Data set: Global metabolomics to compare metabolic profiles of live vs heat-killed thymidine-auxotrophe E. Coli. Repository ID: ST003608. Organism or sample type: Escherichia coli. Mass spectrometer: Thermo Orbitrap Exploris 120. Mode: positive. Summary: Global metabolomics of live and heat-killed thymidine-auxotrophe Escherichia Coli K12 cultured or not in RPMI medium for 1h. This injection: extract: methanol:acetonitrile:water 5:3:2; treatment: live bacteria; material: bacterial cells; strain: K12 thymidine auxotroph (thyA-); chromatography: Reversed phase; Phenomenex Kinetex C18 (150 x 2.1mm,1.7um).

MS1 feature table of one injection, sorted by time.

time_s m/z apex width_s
216 166.097 1.0e5 13
216 160.074 1.0e5 3
216 96.068 9.9e4 7
216 216.124 8.8e4 6
216 152.118 8.7e4 19
216 121.064 8.4e4 5
216 231.135 8.4e4 6
216 189.113 8.3e4 5
216 176.106 7.3e4 4
216 135.079 7.2e4 9
216 177.077 7.1e4 5
216 218.140 6.9e4 2
216 233.151 6.5e4 3
216 173.082 6.5e4 4
216 208.156 6.3e4 4
216 193.108 6.2e4 8
216 159.067 6.1e4 6
216 206.104 5.9e4 8
216 215.104 5.8e4 2
216 147.067 5.6e4 5
216 218.104 5.5e4 2
216 208.119 5.4e4 12
216 220.119 5.2e4 7
216 166.134 5.2e4 18
216 162.090 4.9e4 8
216 197.103 4.8e4 11
216 174.090 4.6e4 8
216 221.151 4.6e4 12
216 149.095 4.4e4 10
216 143.082 4.2e4 14
216 186.077 3.5e4 12
216 236.114 3.5e4 4
216 268.131 3.4e4 2
216 142.061 3.4e4 10
216 182.092 3.3e4 9
217 110.071 9.2e5 9
217 109.076 1.5e5 14
217 170.092 9.9e4 9
217 127.087 6.9e4 5
217 214.109 5.7e4 4
217 70.065 4.7e4 9
217 191.093 4.6e4 10
217 141.066 4.0e4 21
217 207.124 3.4e4 2
217 353.230 3.6e4 4
218 113.071 1.1e6 2
218 142.098 1.1e5 9
218 340.357 6.5e4 4
218 84.064 5.5e4 12
218 178.109 1.7e5 17
218 204.124 1.6e5 15
218 209.103 7.6e4 26
218 178.134 3.4e4 4
218 154.134 7.1e4 5
218 219.135 6.4e4 20
218 258.146 5.5e4 11
218 187.098 5.3e4 2
218 155.118 5.2e4 24
218 125.084 3.4e4 9
219 90.977 8.6e5 12
219 100.112 1.7e5 63
219 553.390 7.6e5 5
219 576.466 6.5e4 5
219 142.134 3.8e4 7
219 531.408 3.7e5 5
219 599.446 3.3e4 3
220 216.923 1.0e6 4
220 670.468 7.4e4 3
220 366.373 9.1e4 3
220 675.424 4.8e4 4
220 88.112 1.1e6 3
220 158.964 1.1e6 4
220 112.520 5.8e4 2
221 141.102 1.6e5 56
221 368.425 6.7e4 6
221 684.541 4.0e4 2
221 306.819 5.1e4 4
221 166.117 3.7e4 32
221 326.877 2.2e5 5
221 164.043 1.1e5 9
221 530.839 8.3e4 3
221 520.811 7.9e4 4
221 394.864 5.6e4 3
221 295.942 4.5e4 4
221 384.835 3.9e4 2
221 354.895 2.0e5 4
221 385.178 1.3e5 2
221 772.274 9.2e4 11
221 456.839 6.1e4 4
221 311.929 5.8e4 3
221 437.875 4.5e4 3
221 188.024 4.1e4 4
221 702.507 3.3e4 5
221 724.773 3.3e4 2
222 780.594 1.5e5 5
222 252.876 1.3e5 5
222 107.967 9.2e4 5
222 379.917 6.9e4 2
222 164.120 6.2e4 3
222 446.888 6.1e4 2
222 220.866 5.3e4 3
222 598.827 5.1e4 2
222 447.904 5.1e4 2
222 215.125 4.7e4 16
222 453.166 4.6e4 3
222 369.888 4.3e4 2
222 298.882 4.3e4 4
222 310.835 4.2e4 3
222 656.785 3.8e4 2
222 918.575 3.7e4 2
222 353.901 3.6e4 2
222 524.826 3.6e4 2
222 244.845 3.3e4 3
222 294.939 1.0e6 4
222 362.926 9.6e5 4
222 430.914 8.1e5 4
222 116.144 6.4e5 3
222 634.876 1.5e5 3
222 490.869 1.5e5 3
222 243.942 1.2e5 5
222 462.852 1.1e5 3
222 320.864 1.0e5 4
222 242.848 9.9e4 3
222 178.159 9.0e4 6
222 276.878 8.9e4 4
222 616.816 8.4e4 2
222 588.798 8.0e4 4
222 606.787 7.7e4 1
222 471.105 7.2e4 4
222 119.037 7.2e4 10
222 684.803 6.6e4 2
222 214.141 6.5e4 7
222 779.591 6.5e4 4
222 446.810 5.3e4 4
222 505.863 4.9e4 2
222 752.790 4.6e4 2
222 674.775 4.5e4 2
222 510.782 4.5e4 3
222 186.009 4.5e4 2
222 473.103 4.2e4 4
222 308.816 3.8e4 3
222 301.176 3.8e4 5
222 127.106 3.6e4 8
222 844.570 3.5e4 4
222 146.118 3.4e4 2
222 578.769 3.4e4 2
222 122.097 1.1e6 8
222 420.885 7.0e5 3
222 176.143 6.4e5 19
222 726.505 6.0e5 13
222 498.901 4.8e5 3
222 488.873 4.7e5 3
222 284.910 4.0e5 4
222 410.856 3.5e5 3
222 784.608 3.3e5 4
222 556.860 2.9e5 3
222 229.137 2.6e5 47
222 342.869 2.4e5 3
222 566.889 2.4e5 3
222 478.844 2.4e5 3
222 121.966 2.3e5 4
222 164.143 2.3e5 19
222 624.848 2.1e5 2
222 413.266 2.1e5 2
222 412.853 2.0e5 3
222 546.831 1.9e5 3
222 194.118 1.8e5 3
222 184.889 1.6e5 5
222 480.841 1.6e5 3
222 148.112 1.5e5 23
222 123.964 1.4e5 4
222 286.907 1.4e5 4
222 174.128 1.2e5 63
222 103.956 1.0e5 5
222 468.815 9.9e4 2
222 202.159 9.8e4 10
222 470.812 9.7e4 2
222 548.828 9.6e4 2
222 682.806 9.2e4 2
222 760.822 9.2e4 2
222 702.864 9.0e4 3
222 334.837 8.0e4 2
222 388.851 7.9e4 4
222 391.284 6.9e4 2
222 167.118 6.9e4 8
222 257.168 6.2e4 3
222 604.790 5.8e4 2
222 239.175 5.6e4 7
222 378.822 5.5e4 3
222 469.329 5.3e4 2
222 164.107 5.3e4 3
222 436.859 5.2e4 2
222 828.811 5.0e4 2
222 752.521 5.0e4 5
222 171.993 4.9e4 2
222 261.131 4.8e4 7
222 848.582 4.7e4 4
222 802.459 4.7e4 4
222 742.762 4.5e4 1
222 818.781 4.4e4 2
222 166.123 4.3e4 5
222 233.913 4.0e4 2
222 751.589 3.7e4 9
222 460.783 3.6e4 2
223 113.071 9.7e5 1
223 352.898 5.9e5 4
223 760.619 5.6e5 13
223 735.627 3.2e5 19
223 758.612 3.0e5 10
223 136.112 2.9e5 17
223 80.948 2.3e5 3
223 206.894 2.2e5 3
223 223.181 1.8e5 2
223 733.620 1.7e5 6
223 756.605 1.6e5 5
223 344.866 1.5e5 3
223 614.819 1.4e5 2
223 731.614 1.4e5 6
223 274.881 1.3e5 3
223 781.598 1.2e5 4
223 208.891 1.2e5 3
223 400.827 1.2e5 2
223 692.835 1.1e5 2
223 538.799 9.8e4 2
223 536.802 8.8e4 2
223 232.897 8.7e4 2
223 148.935 8.4e4 3
223 558.857 7.9e4 3
223 850.588 7.6e4 4
223 778.587 7.4e4 4
223 750.794 6.8e4 3
223 753.595 6.8e4 2
223 735.475 6.2e4 3
223 192.138 6.0e4 4
223 672.778 6.0e4 2
223 135.067 5.8e4 5
223 178.123 5.5e4 3
223 884.462 5.4e4 4
223 724.590 5.4e4 6
223 770.851 5.2e4 2
223 204.175 5.1e4 4
223 310.913 4.5e4 3
223 392.796 4.5e4 2
223 720.456 4.3e4 5
223 75.100 4.1e4 6
223 404.822 4.1e4 2
223 79.029 3.8e4 9
223 514.875 3.6e4 1
223 105.043 3.3e4 6
223 762.626 6.8e5 5
223 140.068 5.1e5 2
223 734.624 3.9e5 6
223 748.487 3.2e5 5
223 782.601 2.6e5 4
223 730.610 1.4e5 4
223 816.474 9.5e4 4
223 108.081 9.3e4 5
223 158.096 9.2e4 2
223 729.607 8.1e4 7
223 82.945 8.0e4 3
223 726.597 7.9e4 3
223 78.281 7.7e4 5
223 755.602 7.5e4 4
223 626.845 7.5e4 2
223 754.599 7.5e4 8
223 378.900 6.8e4 2
223 332.840 6.1e4 3
223 82.071 6.1e4 5
223 842.565 5.5e4 4
223 854.602 5.4e4 3
223 752.592 5.0e4 5
223 774.273 4.7e4 9
223 731.542 4.7e4 4
223 368.871 4.0e4 1
223 727.632 3.7e4 3
223 776.581 3.4e4 1
223 749.582 3.4e4 4
223 920.582 3.3e4 4
223 736.630 8.0e5 6
223 118.086 6.9e5 2
223 676.491 2.2e5 22
223 732.617 2.1e5 6
223 242.925 1.9e5 3
223 416.374 1.4e5 3
223 230.248 1.1e5 1
223 481.873 1.0e5 1
223 82.294 7.7e4 5
223 393.827 3.5e4 1
223 345.897 2.3e5 1
223 397.324 2.2e5 2
223 249.915 2.0e5 1
223 277.910 2.0e5 1
223 388.342 1.5e5 2
223 317.903 1.5e5 1
223 335.869 1.4e5 1
223 304.300 1.2e5 1
223 432.841 7.0e4 1
223 693.615 6.2e4 5
223 549.860 5.9e4 1
223 298.347 5.4e4 4
223 382.333 4.0e4 6
223 721.580 4.0e4 4
224 244.181 6.7e5 1
224 306.895 4.6e5 1
224 216.150 4.5e5 2
224 763.607 4.2e5 2
224 238.907 4.0e5 1
224 242.165 3.8e5 2
224 270.196 3.3e5 1
224 374.882 2.1e5 1
224 308.890 2.0e5 1
224 222.954 1.9e5 1
224 296.866 1.8e5 1
224 240.903 1.7e5 1
224 162.128 1.4e5 1
224 376.878 8.2e4 1
224 221.201 4.4e5 1
224 247.217 1.7e5 1
224 187.981 1.6e5 1
224 211.946 1.2e5 1
224 359.878 1.1e5 1
224 230.165 1.0e5 1
224 94.546 6.2e5 2
224 68.993 5.2e5 1
224 357.877 3.0e5 2
224 409.272 2.5e5 4
224 315.929 2.3e5 2
224 233.201 1.6e5 1
224 73.532 1.1e6 2
224 95.044 8.4e5 2
224 174.957 5.0e5 4
224 354.932 4.8e5 4
224 293.885 3.2e5 2
224 169.046 3.0e5 2
224 83.038 2.7e5 2
224 401.238 2.6e5 2
224 343.924 2.4e5 2
224 131.033 2.2e5 3
224 128.019 2.1e5 2
224 257.939 1.1e5 1
225 94.547 6.2e5 2
225 320.887 4.7e5 2
225 123.040 4.7e5 2
225 83.536 4.6e5 2
225 182.962 4.3e5 5
225 494.812 4.1e5 3
225 291.890 4.1e5 2
225 296.966 3.6e5 2
225 120.526 2.5e5 4
225 341.924 2.5e5 5
225 145.981 2.4e5 1
225 273.916 2.0e5 4
225 119.028 1.9e5 5
225 355.876 1.6e5 4
225 373.717 1.6e5 2
225 114.518 1.2e5 2
225 181.014 9.4e5 2
225 142.991 9.0e5 3
225 185.983 8.9e5 3
225 291.885 8.6e5 2
225 379.724 8.1e5 3
225 113.518 7.6e5 3
225 91.009 7.3e5 3
225 112.517 6.9e5 3
225 114.558 6.8e5 2
225 145.954 6.8e5 3
225 100.011 6.7e5 4
225 332.917 5.6e5 2
225 69.994 5.6e5 3
225 397.283 5.5e5 3
225 334.912 5.4e5 2
225 418.298 4.7e5 4
225 224.989 4.6e5 4
225 70.013 4.4e5 2
225 132.032 4.1e5 4
225 131.034 3.8e5 1
225 190.978 3.8e5 3
225 255.939 3.7e5 2
225 419.300 3.7e5 2
225 254.148 3.5e5 2
225 417.847 3.1e5 4
225 93.503 3.0e5 2
225 512.822 3.0e5 2
225 92.006 2.7e5 2
225 309.895 2.5e5 3
225 98.961 2.5e5 4
225 322.883 2.4e5 4
225 178.981 2.2e5 2
225 79.997 2.2e5 3
225 101.010 2.2e5 1
225 102.553 2.1e5 3
225 290.887 2.0e5 2
225 160.984 1.8e5 4
225 215.983 1.7e5 2
225 311.896 1.5e5 1
225 242.011 1.2e5 1
225 158.986 1.2e6 6
225 130.522 1.2e6 1
225 397.785 1.1e6 2
225 133.530 1.1e6 2
